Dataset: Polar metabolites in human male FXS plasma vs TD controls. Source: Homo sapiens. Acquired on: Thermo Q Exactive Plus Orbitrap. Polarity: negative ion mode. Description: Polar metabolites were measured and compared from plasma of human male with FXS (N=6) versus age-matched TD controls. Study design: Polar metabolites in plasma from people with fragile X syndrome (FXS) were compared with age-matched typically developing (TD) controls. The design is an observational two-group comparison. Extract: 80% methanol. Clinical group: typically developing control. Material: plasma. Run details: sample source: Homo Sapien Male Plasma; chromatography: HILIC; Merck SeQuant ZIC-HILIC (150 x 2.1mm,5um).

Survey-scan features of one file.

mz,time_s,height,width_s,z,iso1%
146.071,661,3.3e5,6,-,-
146.035,661,3.1e5,6,-,-
158.046,661,3.0e5,6,-,-
214.073,661,2.8e5,6,-,-
184.062,661,2.8e5,6,-,-
164.046,661,2.7e5,6,-,-
210.078,661,2.7e5,13,-,-
190.073,661,2.7e5,13,-,-
133.040,661,2.5e5,16,-,-
116.024,661,2.5e5,10,-,-
183.067,661,2.4e5,6,-,-
201.078,661,2.4e5,7,-,-
120.019,661,2.2e5,6,-,-
123.019,661,2.1e5,16,-,-
97.039,661,2.1e5,7,-,-
225.089,661,2.0e5,3,-,-
213.089,661,2.0e5,14,-,-
150.030,661,1.9e5,6,-,-
188.057,661,1.9e5,6,-,-
212.094,661,1.8e5,6,-,-
228.089,661,1.8e5,3,-,-
119.060,661,1.7e5,6,-,-
185.082,661,1.7e5,17,-,-
166.061,661,1.7e5,6,-,-
133.059,661,1.7e5,6,-,-
199.062,661,1.6e5,6,-,-
161.082,661,1.6e5,13,-,-
178.061,661,1.6e5,16,-,-
172.051,661,1.6e5,6,-,-
142.040,661,1.5e5,6,-,-
108.055,661,1.5e5,14,-,-
158.071,661,1.5e5,6,-,-
211.073,661,1.5e5,7,-,-
164.082,661,1.5e5,13,-,-
243.100,661,1.5e5,4,-,-
174.066,661,1.4e5,22,-,-
200.094,661,1.4e5,22,-,-
148.062,661,1.4e5,6,-,-
89.013,661,1.4e5,12,-,-
162.077,661,1.3e5,6,-,-
199.073,661,1.3e5,13,-,-
205.072,661,1.3e5,12,-,-
156.056,661,1.3e5,14,-,-
255.100,661,1.2e5,3,-,-
230.104,661,1.2e5,4,-,-
204.088,661,1.2e5,7,-,-
241.084,661,1.1e5,7,-,-
213.078,661,1.1e5,19,-,-
229.084,661,1.1e5,3,-,-
223.073,661,1.0e5,4,-,-
162.030,661,8.6e4,14,-,-
224.094,661,8.4e4,4,-,-
215.093,661,8.3e4,12,-,-
269.116,661,8.2e4,4,-,-
227.104,661,8.2e4,4,-,-
170.046,661,7.7e4,7,-,-
189.040,661,7.5e4,12,-,-
252.100,661,7.4e4,4,-,-
251.105,661,6.8e4,6,-,-
100.003,661,6.6e4,9,-,-
94.976,663,1.9e5,9,-,-
74.992,663,1.7e5,12,-,-
76.003,663,1.5e5,4,-,-
234.914,663,1.2e5,82,-,-
336.899,663,7.4e4,268,-,-
191.011,664,3.3e5,14,-,-
147.029,664,2.4e5,19,-,-
212.989,664,6.6e4,9,-,-
237.091,666,2.0e5,3,-,-
110.975,666,1.2e5,127,-,-
209.934,666,7.9e4,90,-,-
191.104,666,6.9e4,6,-,-
96.968,667,6.1e5,20,-,-
175.024,667,1.4e5,16,-,-
235.953,667,6.7e4,6,-,-
121.051,668,7.2e5,6,-,-
75.007,668,5.8e5,29,-,-
133.051,668,5.2e5,6,-,-
94.003,668,2.1e5,14,-,-
134.071,668,1.4e5,9,-,-
191.093,668,1.1e5,16,-,-
158.035,668,1.1e5,6,-,-
77.968,670,4.1e5,13,-,-
174.946,670,2.6e5,97,-,-
252.924,670,1.1e5,81,-,-
315.042,671,3.1e5,95,-,-
124.006,671,7.8e4,43,-,-
166.050,673,7.6e4,55,-,-
78.958,674,4.1e5,10,-,-
78.973,674,7.2e4,29,-,-
94.976,676,1.8e5,13,-,-
118.050,676,7.2e4,152,-,-
96.968,677,5.7e5,4,-,-
133.051,677,5.0e5,4,-,-
131.081,677,2.4e5,6,-,-
116.024,677,2.2e5,9,-,-
211.073,677,1.2e5,4,-,-
188.057,677,1.1e5,9,-,-
135.011,677,1.0e5,93,-,-
204.088,677,1.0e5,4,-,-
203.093,677,9.3e4,9,-,-
200.057,677,9.2e4,14,-,-
133.059,677,9.1e4,13,-,-
135.019,677,8.5e4,9,-,-
155.035,677,8.3e4,7,-,-
149.035,677,8.3e4,7,-,-
146.054,677,8.0e4,7,-,-
203.057,677,7.8e4,10,-,-
158.071,677,7.8e4,7,-,-
142.040,677,7.5e4,7,-,-
162.030,677,7.4e4,6,-,-
135.066,677,7.4e4,7,-,-
147.055,677,7.3e4,7,-,-
75.007,679,4.7e5,9,-,-
118.003,679,8.3e4,9,-,-
258.992,679,1.7e5,16,-,-
172.969,680,1.2e5,14,-,-
154.965,683,3.1e5,12,-,-
94.991,683,2.8e5,9,-,-
172.965,683,1.1e5,17,-,-
172.964,683,1.1e5,20,-,-
191.028,683,8.7e4,14,-,-
133.051,684,3.7e5,6,-,-
154.998,684,6.6e4,14,-,-
172.949,686,9.7e4,9,-,-
191.010,686,8.4e4,16,-,-
133.050,687,4.2e5,4,-,-
215.093,687,6.6e4,6,-,-
305.048,689,2.0e5,17,-,-
103.002,690,6.9e4,62,-,-
94.992,692,3.0e5,13,-,-
95.012,692,6.9e4,7,-,-
343.995,693,2.2e5,10,1,21
94.974,693,1.6e5,6,-,-
132.085,693,8.0e4,25,-,-
122.975,696,7.6e4,13,-,-
246.992,696,7.0e4,14,-,-
133.051,697,4.3e5,13,-,-
212.094,697,1.0e5,23,-,-
120.019,697,9.2e4,22,-,-
146.054,697,9.1e4,16,-,-
199.073,697,7.9e4,22,-,-
176.046,697,7.3e4,12,-,-
84.019,697,7.3e4,7,-,-
158.126,699,6.5e4,87,-,-
98.035,699,6.4e4,16,-,-
172.969,700,1.2e5,32,-,-
158.035,702,1.1e5,20,-,-
200.057,702,1.1e5,25,-,-
155.035,702,7.6e4,14,-,-
147.055,702,7.0e4,27,-,-
217.073,702,6.9e4,20,-,-
172.051,702,6.7e4,20,-,-
94.976,703,1.7e5,12,-,-
134.959,705,7.0e4,74,-,-
133.051,706,4.9e5,6,-,-
94.976,706,1.5e5,12,-,-
96.055,706,8.7e4,33,-,-
204.088,706,8.5e4,25,-,-
135.067,706,8.5e4,19,-,-
165.077,706,7.8e4,19,-,-
177.041,706,6.5e4,19,-,-
94.003,708,1.4e5,7,-,-
183.067,708,1.2e5,29,-,-
138.030,708,1.2e5,19,-,-
238.870,709,3.9e5,16,-,-
236.870,709,2.1e5,17,-,-
239.871,709,2.0e5,15,-,-
240.871,709,5.2e5,15,-,-
315.849,709,9.8e4,16,-,-
237.871,710,3.5e5,16,-,-
234.872,710,3.2e5,16,-,-
316.848,710,1.2e5,13,-,-
318.848,711,1.4e5,17,-,-
312.850,711,8.3e4,16,-,-
317.849,711,6.4e4,17,-,-
242.873,712,2.0e5,17,-,-
314.848,712,6.8e4,13,-,-
159.113,713,1.4e5,20,-,-
133.051,715,4.4e5,10,-,-
134.972,715,1.1e5,250,-,-
134.017,715,7.4e4,19,-,-
74.992,718,1.8e5,94,-,-
172.969,719,1.2e5,6,-,-
172.949,719,1.1e5,4,-,-
122.975,719,7.1e4,32,-,-
133.051,723,2.8e5,9,-,-
377.086,724,7.6e4,6,-,-
364.890,725,8.2e4,57,-,-
94.976,726,1.9e5,12,-,-
172.951,726,8.1e4,7,-,-
133.051,729,3.8e5,6,-,-
94.992,729,3.4e5,25,-,-
172.949,731,1.2e5,23,-,-
95.012,731,7.8e4,10,-,-
288.909,736,1.6e5,123,-,-
170.942,736,6.6e4,13,-,-
133.051,739,4.1e5,12,-,-
211.073,739,1.1e5,27,-,-
203.093,739,9.6e4,17,-,-
142.040,739,7.8e4,33,-,-
162.959,739,7.5e4,42,-,-
185.046,741,9.1e4,51,-,-
158.035,741,8.3e4,23,-,-
199.073,741,8.1e4,48,-,-
104.024,741,6.5e4,9,-,-
190.062,741,6.5e4,17,-,-
166.050,744,6.8e4,68,-,-
133.051,745,6.1e5,10,-,-
225.089,745,1.4e5,3,-,-
162.078,745,1.2e5,82,-,-
176.046,745,1.1e5,33,-,-
191.093,745,1.1e5,59,-,-
162.030,745,9.3e4,58,-,-
176.082,745,8.8e4,71,-,-
218.068,745,7.6e4,12,-,-
118.004,745,7.3e4,29,-,-
193.090,747,7.3e4,120,-,-
319.064,751,7.4e5,18,-,-
313.186,751,1.9e5,17,-,-
165.018,751,9.9e4,145,-,-
320.062,752,1.3e5,13,-,-
185.090,752,6.7e4,20,-,-
234.928,752,6.4e4,64,-,-
397.041,753,7.4e4,21,1,19
172.949,755,1.2e5,14,-,-
151.117,755,1.2e5,22,-,-
126.055,760,1.6e5,43,-,-
94.976,760,1.6e5,7,-,-
164.071,760,8.0e4,266,-,-
117.045,760,7.1e4,39,-,-
219.088,760,6.4e4,6,-,-
133.051,761,4.6e5,10,-,-
147.030,761,9.8e4,20,-,-
142.040,761,8.0e4,17,-,-
115.029,761,6.6e4,16,-,-
95.012,764,7.1e4,22,-,-
94.983,764,6.6e4,6,-,-
156.951,765,9.2e4,137,-,-
131.034,767,6.3e5,20,-,-
133.051,767,4.6e5,9,-,-
94.003,767,1.8e5,9,-,-
178.061,767,1.5e5,45,-,-
132.019,767,1.2e5,26,-,-
158.071,767,1.1e5,36,-,-
135.067,767,1.1e5,42,-,-
204.088,767,9.6e4,23,-,-
98.035,767,9.4e4,19,-,-
76.003,767,9.0e4,13,-,-
165.077,767,8.9e4,27,-,-
104.024,767,8.0e4,12,-,-
97.003,767,7.8e4,7,-,-
100.003,767,7.2e4,38,-,-
176.082,767,7.2e4,10,-,-
178.072,767,7.2e4,155,-,-
126.019,767,7.2e4,56,-,-
94.040,767,7.0e4,6,-,-
141.066,767,6.5e4,56,-,-
151.061,768,7.8e4,19,-,-
153.030,768,6.6e4,20,-,-
172.949,771,1.2e5,9,-,-
147.030,771,6.6e4,9,-,-
133.051,774,2.8e5,6,-,-
94.949,777,7.4e4,26,-,-
181.071,781,2.7e5,6,-,-
156.077,781,8.5e4,20,-,-
131.081,783,7.4e5,22,1,6
195.085,783,1.6e5,19,-,-
369.198,783,8.5e4,14,1,13
179.124,784,1.9e5,19,-,-
175.954,784,8.4e4,120,-,-
133.051,786,4.6e5,16,-,-
94.992,786,4.5e5,12,-,-
172.950,786,1.2e5,14,-,-
172.963,786,8.3e4,6,-,-
95.012,786,7.8e4,23,-,-
104.024,786,6.4e4,25,-,-
131.035,787,6.0e5,6,-,-
212.057,787,6.6e4,12,-,-
203.057,790,9.9e4,84,-,-
147.030,790,9.3e4,16,-,-
131.035,791,6.3e5,6,1,7
94.003,791,2.4e5,12,-,-
76.003,791,9.9e4,14,-,-
118.004,791,9.4e4,4,-,-
109.003,791,7.9e4,13,-,-
115.050,791,6.4e4,42,-,-
172.950,793,9.4e4,12,-,-
133.051,796,4.1e5,7,-,-
272.884,796,1.2e5,50,-,-
169.051,796,9.3e4,25,-,-
211.073,796,8.2e4,26,-,-
155.035,796,7.3e4,19,-,-
131.034,797,6.4e5,9,-,-
94.976,797,1.5e5,16,-,-
195.905,797,1.3e5,25,-,-
146.054,797,9.1e4,23,-,-
116.927,799,7.6e5,55,-,-
117.927,799,8.8e4,26,-,-
94.976,803,1.3e5,7,-,-
162.959,803,6.9e4,172,-,-
138.055,803,6.7e4,72,-,-
133.051,804,5.0e5,6,-,-
137.046,804,1.1e5,6,-,-
155.045,804,7.9e4,87,-,-
190.062,804,6.7e4,42,-,-
131.034,806,8.4e5,19,-,-
133.051,809,4.4e5,6,-,-
115.029,809,6.4e4,9,-,-
114.932,810,2.0e5,13,-,-
94.992,812,5.0e5,9,-,-
187.119,813,6.7e4,17,-,-
94.976,815,1.8e5,6,-,-
172.949,815,7.1e4,12,-,-
170.046,823,7.6e4,13,-,-
97.003,823,7.3e4,14,-,-
104.024,823,7.3e4,38,-,-
123.030,823,7.0e4,39,-,-
134.959,823,6.6e4,90,-,-
212.057,823,6.5e4,32,-,-
94.971,825,6.4e4,10,-,-
138.019,826,7.2e4,146,-,-
131.034,828,7.5e5,29,-,-
94.992,828,5.9e5,7,-,-
133.051,828,5.8e5,25,-,-
135.019,828,1.0e5,42,-,-
151.061,828,9.3e4,25,-,-
218.068,828,8.3e4,58,-,-
185.046,828,7.9e4,39,-,-
155.035,828,7.5e4,23,-,-
219.088,828,7.1e4,14,-,-
84.019,828,6.6e4,14,-,-
91.039,831,6.9e4,51,-,-
172.949,832,1.0e5,22,-,-
94.992,835,6.3e5,10,-,-
118.004,835,6.7e4,33,-,-
76.003,836,7.6e4,26,-,-
94.976,839,1.7e5,10,-,-
98.035,839,1.0e5,41,-,-
79.029,839,7.6e4,23,-,-
170.046,839,6.5e4,19,-,-
177.041,842,8.1e4,54,-,-
204.088,844,1.1e5,64,-,-
172.965,844,7.8e4,6,-,-
94.040,844,7.2e4,35,-,-
170.081,851,7.4e4,84,-,-
149.035,852,1.0e5,49,-,-
162.030,852,9.7e4,59,-,-
153.030,852,7.3e4,87,-,-
175.954,852,6.9e4,70,-,-
188.093,852,6.4e4,22,-,-
178.072,852,6.4e4,19,-,-
232.976,854,1.0e5,18,-,-
172.949,855,1.0e5,20,-,-
94.003,858,1.4e5,42,-,-
76.003,858,1.2e5,7,-,-
131.034,860,8.2e5,43,-,-
94.992,860,6.4e5,6,-,-
133.051,860,5.5e5,17,-,-
147.030,860,1.4e5,59,-,-
200.057,860,1.2e5,46,-,-
199.073,860,1.0e5,45,-,-
172.051,860,9.6e4,25,-,-
165.077,860,9.4e4,43,-,-
190.062,860,8.7e4,17,-,-
149.054,860,8.6e4,28,-,-
158.071,860,8.6e4,65,-,-
151.061,860,8.2e4,14,-,-
117.045,860,7.2e4,32,-,-
118.003,860,7.0e4,12,-,-
192.077,860,6.5e4,42,-,-
94.992,868,7.2e5,4,-,-
133.051,870,4.4e5,9,-,-
98.035,870,8.0e4,9,-,-
142.040,870,7.0e4,19,-,-
218.068,870,6.7e4,19,-,-
176.082,870,6.4e4,7,-,-
190.062,871,7.3e4,20,-,-
213.078,871,6.7e4,23,-,-
172.949,874,1.0e5,22,-,-
91.039,874,8.2e4,30,-,-
133.051,877,4.6e5,6,-,-
101.005,877,1.7e5,14,-,-
172.950,877,1.0e5,28,-,-
144.995,878,1.4e5,13,-,-
95.012,880,8.1e4,10,-,-
94.003,881,2.3e5,6,-,-
76.003,881,9.6e4,23,-,-
97.003,881,9.3e4,7,-,-
135.067,881,8.6e4,19,-,-
169.051,881,8.6e4,13,-,-
104.024,881,7.6e4,7,-,-
118.003,881,7.3e4,13,-,-
141.029,881,6.9e4,23,-,-
192.077,881,6.6e4,7,-,-
220.101,884,7.9e4,9,-,-
139.039,887,7.1e4,123,-,-
133.051,891,5.3e5,7,-,-
213.078,891,8.0e4,54,-,-
165.041,891,8.0e4,26,-,-
